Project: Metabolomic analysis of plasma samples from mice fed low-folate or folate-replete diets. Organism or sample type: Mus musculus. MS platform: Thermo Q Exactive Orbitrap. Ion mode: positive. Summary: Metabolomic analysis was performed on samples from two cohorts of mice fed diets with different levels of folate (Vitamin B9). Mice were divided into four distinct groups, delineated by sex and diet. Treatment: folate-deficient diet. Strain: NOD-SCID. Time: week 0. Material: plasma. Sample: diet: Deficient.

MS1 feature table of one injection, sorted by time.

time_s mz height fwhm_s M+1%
775 212.087 3.2e5 42 -
775 814.685 1.9e5 12 -
775 236.073 1.2e5 28 -
776 116.107 1.4e5 12 -
776 241.154 1.2e5 23 -
777 252.134 1.6e5 14 -
778 162.125 1.7e5 18 -
778 617.178 1.5e5 32 -
778 144.927 1.3e5 35 -
780 203.150 3.4e5 18 -
780 172.116 1.7e5 49 -
780 203.223 1.4e5 22 -
780 220.925 1.3e5 36 -
780 105.954 1.2e5 18 -
781 82.014 1.6e5 274 -
782 142.948 1.6e5 42 -
782 237.911 1.1e5 19 -
783 123.055 2.1e5 78 -
786 235.080 2.1e5 54 -
786 319.160 1.5e5 16 -
787 735.775 2.2e5 14 -
787 396.915 1.3e5 18 -
787 163.133 1.3e5 17 -
789 405.199 1.7e5 35 -
792 175.119 1.7e5 24 -
793 250.051 6.5e5 28 -
793 128.953 4.4e5 42 -
793 164.930 1.1e5 24 -
793 203.007 1.1e5 25 -
798 260.171 2.0e5 19 -
804 308.091 2.4e5 16 -
805 246.181 2.7e5 19 17
807 209.075 2.5e5 34 -
807 251.135 1.8e5 31 -
810 130.080 1.7e5 11 -
811 358.200 5.3e5 23 -
811 147.065 1.6e5 21 -
811 226.086 1.1e5 25 -
812 359.164 3.2e5 21 -
812 185.069 2.1e5 21 -
812 293.218 1.7e5 13 -
812 101.107 1.5e5 18 -
815 315.187 5.4e5 17 21
815 148.110 3.2e5 18 -
815 136.100 1.7e5 19 -
815 191.103 1.4e5 17 -
816 129.102 1.4e6 19 8
816 147.106 3.3e5 18 -
816 131.083 1.3e5 17 -
816 147.105 1.2e5 17 -
816 483.275 1.1e5 13 -
817 130.081 2.6e5 21 -
817 207.051 1.7e5 23 -
817 331.165 1.3e5 18 -
818 337.169 2.9e5 22 -
818 177.109 2.4e5 19 -
818 90.094 2.3e5 19 -
818 137.116 1.3e5 21 -
820 154.123 2.0e5 22 -
820 413.164 1.1e5 18 -
821 210.109 3.1e5 31 -
824 231.069 1.4e5 23 -
824 199.091 1.1e5 25 -
834 212.087 1.1e5 11 -
836 853.432 1.4e5 8 -
836 853.555 1.3e5 7 -
838 915.587 1.7e5 10 -
839 70.065 4.1e5 6 -
839 858.553 1.3e5 12 -
840 803.230 1.8e5 12 -
842 175.057 5.6e5 8 -
842 175.109 4.5e5 24 -
842 175.104 1.6e5 20 -
844 175.091 1.2e5 22 -
845 175.182 5.2e5 17 -
845 131.129 1.2e5 16 -
845 125.038 1.1e5 43 -
846 219.083 1.1e6 22 8
846 175.111 1.0e6 22 -
846 175.125 9.3e5 14 -
846 70.065 6.0e5 19 -
846 184.130 2.3e5 23 -
846 219.109 1.6e5 19 -
846 359.238 1.6e5 13 -
846 253.096 1.6e5 26 -
846 415.176 1.3e5 14 -
847 157.108 3.0e5 22 -
847 213.075 2.8e5 19 -
847 381.220 2.2e5 14 -
847 420.318 2.2e5 504 -
847 371.199 2.1e5 14 -
847 396.214 1.9e5 13 -
847 393.181 1.6e5 16 -
847 408.188 1.5e5 18 -
847 127.098 1.2e5 22 -
848 371.212 1.1e6 13 12
848 116.071 8.4e5 23 -
848 349.230 6.0e5 13 13
848 179.090 3.8e5 20 -
848 393.194 3.4e5 12 -
848 235.057 2.0e5 24 -
848 114.103 1.1e5 16 -
850 167.104 1.9e5 19 -
850 229.091 1.5e5 19 -
850 803.292 1.5e5 8 -
850 241.065 1.1e5 14 -
851 175.107 2.2e5 26 -
851 237.081 2.0e5 24 -
852 184.124 9.2e5 22 -
852 207.109 2.7e5 22 -
852 175.134 1.5e5 24 -
852 180.074 1.5e5 17 -
852 185.119 1.3e5 18 -
852 175.143 1.3e5 18 -
852 175.138 1.2e5 10 -
853 238.115 3.9e5 25 -
853 138.105 1.9e5 22 -
853 259.075 1.4e5 18 -
853 198.104 1.4e5 22 -
864 731.551 1.5e5 10 -
874 189.135 6.5e5 19 8
874 175.112 1.9e5 18 -
875 724.241 1.2e5 16 -
875 659.376 1.2e5 12 -
876 175.113 1.6e5 19 -
876 659.519 1.1e5 11 -
885 673.229 3.3e5 104 29
885 290.087 1.1e5 121 -
891 138.055 1.8e5 132 -
891 141.051 1.4e5 210 -
891 173.154 1.2e5 196 -
932 391.960 1.1e5 161 -
937 396.915 1.5e5 162 -
938 193.134 1.3e5 199 -
944 284.870 2.4e5 17 -
946 212.014 1.3e5 63 -
947 262.888 4.5e5 18 -
948 257.933 6.8e5 17 -
948 212.084 2.8e5 77 -
952 337.899 2.0e5 17 -
954 212.014 1.2e5 6 -
955 212.081 1.1e5 63 -
958 97.991 1.2e5 245 -
959 230.140 2.9e5 223 -
961 156.077 5.7e5 162 -
966 104.071 4.0e5 162 -
966 212.012 1.1e5 12 -
974 212.014 1.3e5 9 -
975 125.071 6.6e5 194 -
975 261.121 1.3e5 159 -
983 212.176 1.3e5 22 -
983 382.876 1.2e5 169 -
985 215.094 1.6e5 157 -
985 212.081 1.2e5 22 -
986 235.913 2.7e5 136 -
988 166.097 1.8e5 313 -
991 241.154 1.3e5 159 -
993 186.124 1.3e5 155 -
994 194.085 3.0e5 161 -
995 213.094 2.1e5 167 -
998 73.065 7.3e5 359 -
999 212.081 1.2e5 57 -
1003 126.103 3.1e5 301 -
1003 274.932 1.4e5 118 -
1003 86.060 1.3e5 183 -
1004 165.088 1.8e5 168 -
1005 194.118 2.5e5 186 -
1006 212.179 1.3e5 15 -
1014 172.133 7.4e5 166 -
1015 168.069 3.4e5 139 -
1022 233.915 2.9e5 137 -
1023 239.139 4.5e5 203 16
1025 193.095 1.9e5 106 -
1031 212.109 1.2e5 148 -
1036 212.085 3.2e5 128 -
1036 212.175 1.3e5 29 -
1036 351.937 1.1e5 113 -
1037 212.103 2.6e5 126 -
1038 109.101 1.6e5 170 -
1041 212.106 3.4e5 165 -
1041 173.117 1.2e5 119 -
1044 445.164 2.3e5 97 -
1045 202.180 2.0e5 173 -
1045 257.149 1.2e5 170 -
1045 212.081 1.1e5 19 -
1047 168.138 1.9e5 156 -
1048 252.048 1.7e5 120 -
1048 263.146 1.1e5 89 -
1049 374.903 1.8e5 72 -
1049 164.930 1.2e5 83 -
1049 139.050 1.2e5 148 -
1054 212.087 2.9e5 100 -
1055 186.944 4.1e5 44 11
1055 202.922 1.7e5 35 -
1056 143.040 1.8e5 173 -
1056 268.893 1.3e5 28 -
1058 152.047 2.9e5 159 -
1058 292.908 2.5e5 8 -
1058 226.936 2.2e5 13 -
1058 358.880 1.4e5 11 -
1058 212.178 1.2e5 49 -
1059 464.844 1.4e5 7 -
1059 398.872 1.4e5 7 -
1060 405.199 3.5e5 125 25
1061 121.966 2.8e5 287 -
1064 146.980 1.1e6 316 -
1065 203.223 4.1e5 199 -
1065 123.964 1.6e5 284 -
1065 199.181 1.1e5 132 -
1067 166.975 1.2e6 28 -
1067 140.972 1.4e5 11 -
1068 103.955 2.0e5 301 -
1069 128.914 1.2e6 3 -
1069 226.936 2.2e5 25 -
1069 165.114 1.5e5 181 -
1071 296.051 5.5e5 28 -
1071 128.936 4.2e5 5 -
1071 158.087 2.6e5 21 -
1071 192.168 2.2e5 417 -
1071 290.269 1.7e5 195 -
1071 73.195 1.4e5 13 -
1071 638.796 1.3e5 8 -
1072 128.991 9.9e5 12 -
1072 696.818 8.2e5 13 -
1072 769.809 5.6e5 13 -
1072 128.963 4.6e5 18 -
1072 610.864 4.0e5 15 -
1072 824.764 3.3e5 8 -
1072 84.963 2.8e5 7 -
1072 674.836 2.7e5 14 -
1072 466.886 1.8e5 6 -
1072 235.128 1.6e5 17 -
1072 571.347 1.6e5 12 -
1072 504.849 1.4e5 14 -
1073 435.855 1.4e6 15 10
1073 393.863 1.2e6 12 -
1073 906.774 1.1e6 14 19
1073 605.792 1.0e6 13 -
1073 539.847 9.7e5 13 -
1073 413.859 9.5e5 12 -
1073 625.786 7.8e5 16 -
1073 234.930 7.4e5 16 -
1073 561.828 7.1e5 16 -
1073 643.837 6.6e5 14 -
1073 274.925 6.0e5 16 -
1073 464.858 6.0e5 13 -
1073 128.961 5.8e5 17 -
1073 780.800 5.1e5 15 -
1073 128.944 4.7e5 14 -
1073 833.783 4.7e5 12 -
1073 729.792 4.6e5 16 -
1073 213.110 3.8e5 17 -
1073 360.877 3.6e5 10 -
1073 948.763 3.5e5 12 -
1073 815.746 3.1e5 10 -
1073 813.773 3.0e5 20 -
1073 751.772 2.9e5 15 -
1073 274.790 2.8e5 16 -
1073 635.321 2.8e5 12 -
1073 234.823 2.8e5 17 -
1073 848.717 2.7e5 13 -
1073 340.903 2.7e5 7 -
1073 234.902 2.5e5 17 -
1073 500.330 2.1e5 12 -
1073 359.895 2.0e5 14 -
1073 186.957 1.8e5 13 -
1073 890.706 1.6e5 8 -
1073 286.928 1.6e5 23 -
1073 562.329 1.5e5 9 -
1073 340.716 1.3e5 8 -
1074 466.841 1.1e6 15 -
1074 519.839 9.8e5 13 -
1074 928.756 9.4e5 13 -
1074 760.791 9.4e5 14 -
1074 623.827 8.9e5 13 -
1074 707.810 8.2e5 10 -
1074 612.836 8.1e5 14 -
1074 477.846 7.3e5 13 -
1074 844.772 7.2e5 12 -
1074 826.738 7.2e5 13 -
1074 572.804 6.4e5 15 -
1074 884.792 6.2e5 13 -
1074 687.800 6.1e5 15 -
1074 791.791 5.2e5 14 -
1074 802.782 4.5e5 13 -
1074 932.701 3.9e5 12 -
1074 817.718 3.7e5 13 -
1074 694.845 3.6e5 17 -
1074 762.763 3.5e5 6 -
1074 455.864 2.7e5 16 -
1074 970.745 2.0e5 10 -
1074 666.321 1.9e5 12 -
1074 655.330 1.7e5 10 -
1074 657.302 1.7e5 8 -
1074 413.265 1.4e5 36 -
1074 131.107 1.4e5 16 -
1075 738.810 1.3e6 14 23
1075 716.828 1.3e6 15 16
1075 782.773 1.1e6 14 11
1075 550.838 1.0e6 10 -
1075 665.819 9.9e5 13 -
1075 711.755 9.7e5 13 -
1075 804.757 9.2e5 14 -
1075 497.855 9.0e5 13 -
1075 800.810 8.4e5 15 -
1075 603.820 7.7e5 14 -
1075 678.768 7.0e5 14 -
1075 645.810 7.0e5 12 -
1075 601.847 6.4e5 12 -
1075 656.801 6.3e5 10 -
1075 875.774 6.2e5 9 -
1075 731.751 6.2e5 13 -
1075 968.775 6.1e5 13 -
1075 727.819 6.0e5 15 -
1075 870.701 5.5e5 13 -
1075 990.757 5.3e5 12 -
1075 954.683 5.3e5 12 -
1075 559.855 4.6e5 10 -
1075 950.737 3.9e5 12 -
1075 169.980 3.8e5 16 -
1075 886.763 3.8e5 17 -
1075 793.764 3.8e5 14 -
1075 740.783 3.8e5 12 -
1075 866.757 3.4e5 18 -
1075 917.764 3.2e5 14 -
1075 855.763 3.0e5 12 -
1075 837.720 2.9e5 20 -
1075 866.725 2.8e5 12 -
1075 292.920 2.8e5 15 -
1075 84.963 2.8e5 12 -
1075 248.931 2.7e5 15 -
1075 895.781 2.6e5 17 -
1075 753.745 2.6e5 17 -
1075 792.293 2.4e5 9 -
1075 846.745 2.2e5 13 -
1075 976.664 2.1e5 21 -
1075 590.856 2.1e5 16 -
1075 877.746 2.0e5 15 -
1075 316.920 1.8e5 10 -
1075 509.348 1.8e5 12 -
1075 517.864 1.7e5 12 -
1075 72.758 1.2e5 10 -
1075 199.180 1.1e5 26 -
1076 466.856 8.9e5 13 -
1076 742.755 8.4e5 12 -
1076 171.099 6.9e5 17 -
1076 749.800 6.6e5 10 -
1076 528.855 5.6e5 13 -
1076 784.734 5.5e5 10 -
1076 771.782 4.8e5 6 -
1076 853.791 3.7e5 14 -
1076 526.831 3.0e5 14 -
1076 959.755 2.9e5 12 -
1076 822.740 2.5e5 13 -
1076 939.747 2.3e5 21 -
1076 888.739 1.9e5 17 -
1076 142.967 1.4e5 13 -
1076 70.754 1.4e5 7 -
1077 822.792 1.5e6 13 16
1077 581.837 1.3e6 12 -
1077 541.819 1.2e6 15 -
1077 526.883 9.1e5 15 -
1077 583.810 5.8e5 15 -
1077 667.792 5.6e5 12 -
1077 179.065 5.4e5 23 -
1077 864.782 5.0e5 12 -
1077 274.922 4.7e5 14 -
1077 413.872 3.4e5 12 -
1077 897.754 2.8e5 6 -
1077 778.827 2.3e5 16 -
1077 835.756 2.2e5 16 -
1077 519.822 1.9e5 15 -
1077 937.774 1.9e5 14 -
1077 329.005 1.9e5 329 -
1077 758.817 1.9e5 14 -
1077 136.022 1.9e5 109 -
1077 540.348 1.8e5 14 -
1077 697.320 1.7e5 13 -
1077 424.849 1.7e5 15 -
1077 795.737 1.7e5 17 -
1077 498.357 1.5e5 8 -
1077 941.718 1.4e5 10 -
1077 285.029 1.2e5 10 -
1079 212.936 1.3e6 18 -
1079 634.818 7.3e5 14 -
1079 685.827 6.7e5 14 -
1079 718.800 6.3e5 15 -
1079 448.850 5.0e5 16 -
1079 811.801 4.4e5 13 -
1079 709.782 3.6e5 10 -
1079 447.347 3.3e5 9 -
1079 170.950 2.5e5 20 -
1079 297.921 1.7e5 15 -
1079 972.719 1.6e5 14 -
1079 761.794 1.2e5 10 -
1080 465.885 2.2e5 15 -
1080 908.745 2.0e5 12 -
1080 140.972 1.8e5 19 -
1080 666.821 1.4e5 8 -
1080 163.133 1.4e5 26 -
